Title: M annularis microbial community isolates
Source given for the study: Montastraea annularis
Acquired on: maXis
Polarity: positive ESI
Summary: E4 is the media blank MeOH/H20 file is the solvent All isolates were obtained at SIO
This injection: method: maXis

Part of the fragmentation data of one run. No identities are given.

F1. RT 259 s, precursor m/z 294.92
275.98 216
270.96 233
270.88 198
265.45 269
262.41 216
261.91 216
260.92 207
251.91 260
251.53 251
248.94 194
245.04 194
243.90 299
236.91 194
235.95 202
227.07 202
224.91 238
220.89 260
214.92 999
207.05 202
204.94 189
186.92 194
176.94 357

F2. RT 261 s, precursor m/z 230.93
231.11 545
230.93 463
229.14 999
227.04 554
219.94 509
218.95 472
214.92 690
212.92 808
211.93 481
205.13 454
201.44 736
200.94 481
197.10 527
195.44 454
189.45 490
188.61 536
186.63 472
185.95 554
184.95 454
179.61 454
173.93 445
168.93 500

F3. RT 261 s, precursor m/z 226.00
226.00 152
218.94 213
201.97 163
200.95 202
198.15 202
197.46 205
193.78 184
191.94 195
184.97 999
184.94 170
174.99 220
166.96 330
164.46 202
160.99 170
157.97 156
156.97 464
154.97 188
146.92 237
145.04 213
141.95 166
138.97 209
101.95 198

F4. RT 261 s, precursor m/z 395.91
395.89 443
383.12 383
378.94 360
377.90 736
363.35 376
363.08 398
361.88 413
360.87 406
354.88 999
352.99 413
336.89 526
329.45 481
329.36 481
321.98 390
319.89 360
310.92 383
305.41 413
304.36 383
297.88 376
294.40 390
252.04 390
193.05 360

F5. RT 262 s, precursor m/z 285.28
285.29 649
269.92 793
263.95 474
263.41 649
263.07 546
262.95 494
262.42 494
261.93 474
260.92 999
251.91 639
246.93 679
246.90 484
244.94 628
242.91 484
239.93 505
234.40 566
229.50 505
206.90 474
202.94 453
201.95 639
194.88 566
180.92 721

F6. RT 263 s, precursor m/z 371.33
371.36 337
371.33 999
371.21 325
355.34 405
354.89 650
353.36 313
353.32 349
342.19 313
337.91 270
337.38 386
334.57 288
327.37 319
320.27 313
318.87 264
316.88 264
312.38 392
282.41 368
269.27 282
253.40 306
234.95 306
155.63 264
115.09 595

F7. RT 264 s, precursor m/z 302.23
302.24 389
300.24 404
297.44 357
279.95 571
276.54 396
275.93 380
272.41 349
265.93 396
258.93 444
257.95 365
254.92 365
248.84 357
245.90 357
236.90 373
212.92 380
211.20 404
198.44 373
186.90 468
152.77 380
125.13 349
123.12 547
106.05 999

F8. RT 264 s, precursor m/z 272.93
260.92 99
257.97 355
252.96 131
248.94 99
247.93 116
246.95 106
244.45 114
237.93 133
235.90 103
234.95 999
234.42 99
232.93 93
232.46 95
230.89 97
222.94 93
216.95 160
214.92 173
204.93 91
198.93 180
183.59 104
171.33 95
147.03 99

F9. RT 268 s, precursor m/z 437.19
437.21 532
425.84 295
414.89 845
404.17 295
396.88 538
396.85 410
395.87 282
390.98 391
389.85 282
381.84 288
378.87 999
376.38 320
368.87 532
362.87 288
360.86 448
330.89 320
330.87 359
328.91 346
328.85 295
301.92 442
252.96 359
108.08 352

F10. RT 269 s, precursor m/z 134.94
134.98 738
134.94 723
133.04 523
130.02 492
125.95 415
124.98 999
116.93 692
115.97 630
110.97 600
107.52 661
106.99 630

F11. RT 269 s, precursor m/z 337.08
337.25 321
337.08 787
335.22 339
321.01 350
319.22 281
317.94 562
312.93 488
311.23 264
306.90 362
305.58 362
302.91 299
298.39 321
294.92 999
290.91 281
289.89 299
289.42 281
278.91 276
276.91 655
258.90 459
254.89 299
251.91 299
211.03 258

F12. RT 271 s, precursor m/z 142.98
142.98 448
134.95 320
133.98 512
133.86 264
131.98 431
131.96 344
125.98 320
125.00 368
124.04 416
122.02 480
121.97 999
121.02 328
115.96 416
111.96 312
103.95 360

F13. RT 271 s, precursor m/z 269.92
269.91 999
263.92 680
260.91 560
255.91 582
254.92 637
248.93 549
242.92 604
240.95 670
236.09 593
231.92 549
231.43 790
212.93 659
212.46 714
208.97 615
203.95 527
198.96 582
198.93 615
192.95 571
174.68 560
127.05 516
114.70 626
103.94 549

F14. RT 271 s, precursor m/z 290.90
289.13 393
288.28 418
277.42 384
269.92 435
260.91 478
257.97 401
252.43 478
248.08 649
246.91 435
245.44 521
239.55 418
236.49 495
232.93 478
230.20 572
226.03 521
225.55 401
209.96 410
194.91 999
186.93 495
172.98 529
134.95 384
105.96 367

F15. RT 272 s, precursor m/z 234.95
234.95 999
230.94 321
222.94 373
216.95 492
212.46 373
204.44 321
202.95 513
201.97 300
201.43 280
195.92 321
194.93 290
194.09 331
193.46 290
187.95 295
182.56 285
180.97 290
173.93 331
161.96 316
155.92 290
152.95 285
150.97 316
141.32 274

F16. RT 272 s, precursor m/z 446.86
444.22 509
432.86 749
420.35 596
414.86 490
396.87 432
395.84 403
385.86 999
381.85 567
380.85 403
377.89 615
369.40 547
359.25 557
357.85 461
342.87 538
341.24 432
329.88 451
289.89 471
264.42 461
261.15 394
212.91 403
168.08 701
140.06 480

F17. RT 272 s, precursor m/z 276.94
257.97 180
252.96 221
252.41 83
243.40 84
236.96 141
234.95 999
218.94 100
216.94 176
214.95 81
203.67 92
200.93 89
198.93 411
194.91 103
183.83 90
180.95 115
180.92 100
175.18 76
173.39 77
167.92 80
151.30 79
116.52 84
110.97 79

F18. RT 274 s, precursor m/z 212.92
200.95 894
197.77 644
191.95 631
184.75 618
179.99 631
176.94 631
175.94 644
173.93 776
171.46 723
164.46 749
161.95 644
159.44 618
158.12 697
156.97 644
155.46 697
152.97 697
148.22 631
144.00 999
143.95 631
142.98 723
132.91 697
104.53 605

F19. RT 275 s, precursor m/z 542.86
509.49 318
501.20 424
498.99 401
498.49 999
493.64 379
491.79 363
482.89 371
480.49 613
467.30 356
466.45 401
464.88 522
459.33 371
451.50 295
428.84 401
412.83 447
392.85 386
386.91 348
361.39 340
350.88 288
314.86 303
308.99 340
303.35 356

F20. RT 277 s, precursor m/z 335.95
323.37 342
322.22 329
317.94 316
314.92 380
309.90 496
308.94 342
307.23 316
302.55 458
299.92 367
296.42 297
294.92 999
292.44 342
285.91 387
281.45 374
276.90 387
274.49 329
269.02 297
267.92 335
264.86 374
258.90 361
245.87 425
231.93 367

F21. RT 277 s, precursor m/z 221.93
216.92 431
201.02 441
199.10 539
198.96 999
193.95 529
184.96 431
183.99 421
180.95 833
175.33 411
173.92 588
170.96 392
162.94 558
161.06 431
156.98 401
152.95 372
138.96 382
136.55 568
135.95 353
134.95 401
122.41 500
122.06 372
104.29 450

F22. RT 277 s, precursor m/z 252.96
252.96 230
252.86 112
235.95 126
235.45 124
234.95 999
233.44 102
230.93 106
216.94 244
208.94 110
201.93 145
200.95 130
200.12 108
198.93 230
195.43 126
193.09 104
189.95 110
174.93 102
172.41 118
142.67 97
141.87 100
112.93 122
112.31 120

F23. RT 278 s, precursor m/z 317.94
316.33 490
297.92 451
297.27 403
290.96 432
281.99 423
270.42 403
258.91 490
252.91 394
251.91 615
250.90 586
240.87 432
234.96 500
232.94 528
224.90 403
223.93 999
216.97 442
214.39 490
213.88 423
212.92 500
188.41 538
115.06 509
100.22 500

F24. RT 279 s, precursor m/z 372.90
372.90 420
360.89 386
354.89 999
354.37 324
352.89 317
339.36 289
336.88 448
331.93 365
329.96 448
322.91 276
321.88 310
318.88 310
313.90 296
308.91 338
300.90 317
294.14 282
289.39 379
267.01 289
265.86 400
262.89 331
232.85 427
189.00 276

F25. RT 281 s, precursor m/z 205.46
203.14 621
197.61 599
196.47 588
192.95 577
191.94 999
186.45 599
184.01 544
183.96 621
178.94 588
175.96 511
173.10 599
172.96 599
170.95 611
169.44 621
167.10 555
166.96 621
162.01 666
156.97 833
144.00 488
139.96 488
125.98 611
124.97 599

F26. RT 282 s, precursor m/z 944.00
943.98 999
896.07 263
888.66 204
880.96 118
872.55 105
872.37 223
863.37 105
852.12 177
850.13 460
842.92 145
810.61 72
794.65 217
761.94 125
743.74 191
677.40 33
662.77 145
566.77 223
449.17 361

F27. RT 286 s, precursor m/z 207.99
202.98 671
196.12 954
194.91 805
190.94 656
187.47 820
185.99 671
184.97 656
183.98 760
181.34 850
175.96 999
174.99 656
172.94 671
170.94 760
164.97 641
161.96 984
160.08 924
156.97 671
148.94 850
147.93 939
128.95 924
125.99 731
118.97 641

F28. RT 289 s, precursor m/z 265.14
265.28 178
265.14 999
261.93 178
248.16 169
244.93 392
239.94 148
234.95 145
233.10 193
230.95 202
230.92 139
222.92 166
222.90 145
219.21 157
212.98 160
209.93 175
199.96 163
198.93 166
198.49 169
156.04 413
139.98 142
134.94 181
131.01 269

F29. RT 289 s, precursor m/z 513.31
513.30 999
502.79 190
492.84 196
491.14 170
485.83 150
482.62 186
472.82 140
471.30 240
468.85 183
460.62 196
459.83 183
449.32 173
447.32 143
428.37 150
421.30 137
414.27 160
413.77 133
404.50 130
364.86 140
303.07 160
254.89 153
230.97 130

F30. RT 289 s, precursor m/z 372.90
372.89 855
368.89 484
356.16 515
355.89 525
354.88 999
339.04 566
338.89 546
336.88 824
334.88 505
330.93 494
329.89 536
324.36 556
318.86 536
311.87 546
306.08 525
292.15 484
290.85 505
278.86 536
276.17 598
230.93 525
220.94 484
170.95 525

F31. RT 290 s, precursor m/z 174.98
175.12 333
174.97 929
171.96 410
170.96 318
164.46 364
163.96 434
158.97 999
158.02 403
158.00 333
156.96 643
151.07 403
148.01 403
142.99 480
140.93 410
138.95 410
134.95 356
133.98 395
121.95 410
120.95 372
115.97 434
106.99 410
100.99 349

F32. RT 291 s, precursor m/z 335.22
335.22 999
312.95 229
310.92 188
305.43 246
304.89 184
298.89 213
298.40 242
296.94 217
295.92 246
294.92 364
293.90 205
280.04 201
277.90 192
276.96 184
276.91 385
276.39 221
271.87 254
245.91 188
231.05 217
144.32 209
134.10 184
113.54 229

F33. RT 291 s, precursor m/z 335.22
335.29 139
335.22 999
317.93 238
316.02 174
312.93 267
303.11 139
300.90 142
297.90 151
294.92 232
291.91 154
281.90 151
278.91 200
277.86 163
276.91 241
271.90 139
270.92 151
270.42 186
261.93 174
240.35 134
221.93 160
136.95 142
97.07 128

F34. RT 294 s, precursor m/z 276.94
263.44 125
262.92 127
261.42 145
257.97 190
254.95 179
252.96 533
248.95 130
239.96 121
239.93 138
236.95 229
234.95 999
230.93 130
216.98 136
216.94 457
216.90 136
199.96 123
198.96 183
198.93 127
194.41 136
180.95 242
165.87 127
132.97 119

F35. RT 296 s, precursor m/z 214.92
213.14 237
204.79 190
203.95 174
203.15 177
203.11 271
200.95 519
195.11 180
194.61 230
194.48 171
194.11 999
191.94 311
191.86 171
185.10 277
183.93 171
180.64 177
176.60 180
176.10 318
173.93 187
162.10 180
153.03 230
151.04 184
142.98 180

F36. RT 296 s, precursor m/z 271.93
270.41 466
269.94 500
269.91 440
263.45 432
244.46 381
235.91 440
232.97 398
232.92 423
230.93 999
224.92 381
222.95 415
214.91 610
208.95 466
197.92 432
194.91 440
192.95 398
185.91 390
182.03 432
174.99 398
156.98 398
149.13 372
140.91 372

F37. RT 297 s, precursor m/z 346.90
347.22 999
335.20 333
332.89 341
331.89 393
329.88 384
324.90 367
323.14 376
307.89 461
307.27 393
306.83 333
302.90 444
298.89 435
292.91 427
290.97 495
276.96 427
276.90 393
262.91 444
232.98 452
226.95 393
212.89 324
203.87 444
198.74 444

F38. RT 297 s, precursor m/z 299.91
296.40 462
289.07 407
286.95 453
281.90 453
278.91 574
278.42 472
269.93 620
267.21 407
258.93 426
257.89 462
251.43 472
250.40 379
248.95 481
243.08 472
233.93 999
223.39 462
212.92 435
204.93 462
202.02 435
194.91 629
171.12 398
161.11 527

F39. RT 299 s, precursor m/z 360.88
348.59 586
338.88 689
332.89 517
331.38 574
330.89 620
327.88 632
323.22 586
320.87 666
318.91 574
308.89 609
302.87 643
299.89 712
294.88 655
292.90 666
291.40 517
277.92 539
271.92 539
269.92 586
261.40 586
254.88 528
251.90 505
202.95 999

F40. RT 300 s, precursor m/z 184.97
182.91 329
174.99 257
172.97 285
164.49 262
163.96 419
162.00 290
160.99 268
159.97 268
158.07 285
157.95 324
151.03 279
142.98 893
138.96 246
136.95 273
135.95 357
134.94 307
133.98 904
130.04 374
126.96 273
124.97 999
119.96 257
106.96 380

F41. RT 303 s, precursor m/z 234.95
234.95 999
221.09 178
217.93 167
216.94 369
212.96 202
210.95 171
210.93 160
208.92 181
205.41 178
204.95 164
202.95 212
198.93 386
193.95 313
192.95 212
191.94 223
186.92 157
181.47 160
168.93 299
165.43 209
145.97 205
134.98 212
122.97 185

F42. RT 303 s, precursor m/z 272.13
272.13 470
269.91 558
262.92 598
260.91 558
259.11 480
251.61 578
251.12 676
250.93 470
241.11 480
231.89 705
228.89 999
220.46 519
214.92 833
207.44 529
203.58 637
198.94 500
192.04 539
191.63 539
185.91 598
184.03 480
171.08 460
163.03 598

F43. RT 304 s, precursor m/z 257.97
256.30 277
252.92 291
250.94 286
235.98 249
235.45 239
234.95 999
231.95 230
225.94 305
223.44 267
217.93 263
216.94 399
215.96 249
212.92 239
211.56 319
200.93 310
199.92 380
198.92 535
194.90 530
194.39 295
164.94 263
140.93 258
133.99 277

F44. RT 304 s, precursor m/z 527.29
527.28 999
492.85 139
491.26 109
464.20 101
456.80 92
456.17 92
432.14 92
422.81 107
420.09 103
412.87 90
411.84 113
371.26 94
353.05 120
351.25 169
349.66 105
320.96 124
320.84 98
311.40 107
303.41 130
249.12 107
215.48 98
103.52 111

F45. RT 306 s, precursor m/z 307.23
307.23 956
297.25 384
294.47 369
290.44 463
289.22 999
280.02 326
275.02 398
273.43 369
271.91 340
268.94 405
264.90 319
261.21 369
260.92 333
257.91 362
248.93 369
239.98 362
218.90 333
196.91 340
194.91 362
191.14 369
154.09 362
109.10 376

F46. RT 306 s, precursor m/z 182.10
180.18 219
177.00 215
174.99 190
172.96 223
168.47 206
164.97 223
164.06 219
161.04 194
158.38 235
147.58 264
142.99 264
141.96 305
140.00 219
138.97 190
134.94 371
133.98 999
133.96 227
127.97 244
125.99 219
124.97 194
109.02 219
106.96 210

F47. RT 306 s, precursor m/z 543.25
507.50 398
503.66 504
498.49 575
479.15 424
465.13 389
464.88 654
446.88 486
427.18 477
423.23 416
383.22 442
367.24 416
367.20 769
350.87 460
349.81 619
346.03 433
329.21 999
315.01 513
311.21 513
311.18 477
253.91 389
194.38 407
170.06 424

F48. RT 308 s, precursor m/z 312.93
312.93 549
303.24 209
294.92 999
289.89 218
277.91 268
276.91 318
272.91 236
269.92 213
263.87 191
259.91 195
253.85 186
243.92 236
236.38 186
234.94 200
230.89 327
215.88 209
210.60 218
198.52 186
194.93 186
175.00 223
104.62 209
95.45 204

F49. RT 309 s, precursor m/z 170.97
170.97 999
163.96 424
159.56 605
158.54 363
157.98 373
152.95 545
149.49 212
149.42 303
148.97 373
148.02 787
146.99 373
134.94 888
133.98 777
132.01 545
131.01 272
130.71 373
130.01 717
127.96 596
125.99 565
118.96 333
116.93 494
101.96 232

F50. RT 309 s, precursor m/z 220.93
216.92 202
214.43 240
212.91 183
205.99 206
201.92 191
200.94 225
200.11 961
195.03 263
191.60 206
191.10 999
185.11 202
182.60 210
182.10 229
180.95 195
173.09 221
168.93 225
156.98 347
152.95 252
151.07 202
138.97 214
134.95 187
116.93 343

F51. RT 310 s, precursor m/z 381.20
379.21 999
364.88 524
363.19 485
358.85 504
347.22 524
346.59 407
345.90 446
342.36 485
341.42 475
338.07 427
335.23 475
328.07 437
314.37 553
313.35 407
313.22 417
311.39 553
309.90 582
298.39 427
296.14 553
282.92 407
231.91 475
186.92 475

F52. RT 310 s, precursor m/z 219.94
216.97 234
214.93 253
200.95 305
200.92 454
198.96 999
191.10 571
186.60 240
184.97 292
184.94 260
182.10 383
180.95 227
180.01 331
174.98 324
165.13 221
156.94 227
152.95 292
144.00 279
139.01 285
137.14 246
134.95 240
122.06 363
115.04 311

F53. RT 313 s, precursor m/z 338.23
338.34 477
338.23 693
329.88 639
319.93 468
295.92 792
294.92 999
294.22 459
290.94 747
277.92 702
276.91 513
274.94 486
262.46 576
256.91 459
252.97 513
251.20 531
224.91 513
217.94 540
213.88 513
186.60 540
137.04 540
135.58 513
117.37 468

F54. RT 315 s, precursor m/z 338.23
338.27 356
338.23 999
335.73 401
331.39 409
329.89 394
318.95 575
314.88 371
312.93 636
310.89 454
309.90 477
299.89 371
298.92 545
296.91 726
295.92 500
294.92 538
276.91 946
273.38 356
261.41 340
260.91 394
180.51 356
179.95 394
139.15 356

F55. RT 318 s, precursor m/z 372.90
373.17 403
372.94 418
372.90 519
360.89 441
356.89 395
356.54 480
354.89 999
342.85 403
338.22 395
336.90 403
336.87 519
336.20 403
323.90 403
322.91 418
321.37 387
320.89 387
313.76 441
309.06 542
261.87 457
243.36 434
177.11 441
128.27 449

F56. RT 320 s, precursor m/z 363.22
363.27 154
363.21 999
352.39 73
350.51 79
345.16 78
340.33 90
337.53 70
327.88 73
326.98 82
325.56 70
320.89 180
318.56 78
311.22 84
299.87 73
283.89 93
280.91 75
277.93 84
264.88 76
258.87 84
239.93 75
207.10 109
165.34 95

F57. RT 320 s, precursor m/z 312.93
313.23 234
312.93 521
300.90 277
299.90 296
296.93 263
294.92 999
291.90 272
289.89 263
281.90 277
278.51 215
277.91 234
277.40 282
276.91 827
270.92 220
269.57 229
268.89 229
257.03 229
250.41 244
242.93 225
238.91 315
232.93 215
175.97 215

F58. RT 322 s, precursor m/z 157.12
157.12 284
157.12 555
156.96 290
154.91 265
146.96 234
146.56 339
145.48 296
142.98 376
135.94 271
134.98 271
134.48 302
134.00 278
133.98 697
125.47 253
124.97 999
120.96 271
118.94 234
116.98 333
116.47 265
115.97 401
107.00 647
97.96 351

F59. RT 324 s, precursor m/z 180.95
178.49 439
178.00 405
176.00 353
174.99 792
156.47 370
154.98 448
152.95 310
146.97 379
144.93 319
140.95 379
137.98 319
134.94 999
130.18 405
125.99 362
125.96 362
122.06 405
118.95 413
116.94 422
101.95 396
100.95 327
98.00 370
95.35 336

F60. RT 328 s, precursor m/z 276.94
269.92 173
259.13 135
258.97 195
257.97 238
255.43 152
253.96 211
252.96 238
249.92 141
247.42 157
236.95 268
235.96 146
234.95 999
230.93 222
216.94 422
205.65 154
200.93 138
198.96 187
195.91 135
192.90 154
183.64 154
181.95 141
180.95 222

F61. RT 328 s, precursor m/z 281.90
282.22 427
273.42 427
271.93 436
270.43 518
269.92 545
262.05 463
261.90 454
260.91 999
255.05 490
252.96 400
252.50 490
249.91 427
249.12 409
239.94 490
221.15 409
216.96 418
211.95 427
210.00 390
199.99 390
198.94 490
188.88 490
162.94 463

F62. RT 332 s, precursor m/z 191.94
190.07 457
179.05 390
176.02 313
174.97 347
173.97 296
170.96 449
166.11 449
160.99 567
158.29 161
154.97 254
148.47 390
144.10 517
142.98 474
139.47 406
134.94 999
133.07 432
131.96 347
125.97 381
123.96 347
116.93 237

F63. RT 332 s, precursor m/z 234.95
234.95 999
216.94 350
214.91 269
214.66 294
211.95 289
209.95 725
203.45 274
200.95 446
198.93 345
198.47 254
196.96 249
196.46 264
191.67 264
186.94 274
185.00 269
183.94 314
182.94 264
181.97 254
180.93 264
178.32 350
177.91 259
148.93 259
